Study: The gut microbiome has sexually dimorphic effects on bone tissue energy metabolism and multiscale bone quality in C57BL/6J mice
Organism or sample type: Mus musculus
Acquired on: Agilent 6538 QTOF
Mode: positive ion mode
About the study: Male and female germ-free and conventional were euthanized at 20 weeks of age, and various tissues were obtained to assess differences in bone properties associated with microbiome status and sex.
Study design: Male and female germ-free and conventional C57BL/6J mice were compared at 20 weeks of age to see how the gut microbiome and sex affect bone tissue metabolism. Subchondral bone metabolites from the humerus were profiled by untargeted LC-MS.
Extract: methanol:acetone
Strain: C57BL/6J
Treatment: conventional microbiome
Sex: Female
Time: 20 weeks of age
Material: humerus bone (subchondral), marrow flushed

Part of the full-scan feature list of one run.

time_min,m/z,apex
23.79,1034.759,2.9e3
23.79,1127.761,2.6e3
23.79,940.808,2.4e3
23.82,812.830,5.2e3
23.82,1168.732,4.5e3
23.82,839.831,3.7e3
23.82,1084.775,3.3e3
23.82,922.798,3.2e3
23.82,872.819,2.7e3
23.84,1032.760,5.4e3
23.86,598.833,3.5e3
23.86,437.183,3.3e3
23.88,146.978,3.3e3
23.91,907.815,3.4e3
23.95,305.154,5.8e3
23.95,975.801,2.7e3
23.98,515.882,3.1e3
24.02,228.954,2.7e3
24.07,744.848,6.1e3
24.07,106.955,2.6e3
24.11,404.905,5.3e3
24.11,703.855,2.9e3
24.13,490.861,3.0e3
24.13,966.772,2.7e3
24.16,1304.701,2.0e3
24.18,447.901,3.0e3
24.20,284.907,2.3e3
24.36,245.133,2.1e3
24.38,389.243,2.4e3
24.38,718.835,2.2e3
24.38,349.176,2.0e3
24.38,666.822,2.0e3
24.43,404.905,4.1e3
24.43,744.839,4.0e3
24.43,762.809,2.5e3
24.50,404.912,4.1e3
24.54,213.144,2.3e3
24.57,231.058,2.4e3
24.57,298.022,2.4e3
24.59,540.887,4.8e3
24.59,252.965,2.3e3
24.59,363.925,1.8e3
24.61,291.116,2.3e3
24.66,907.816,1.8e3
24.68,254.244,2.0e3
24.77,447.901,2.5e3
24.79,106.952,3.0e3
24.79,126.969,1.6e3
24.82,161.013,2.3e3
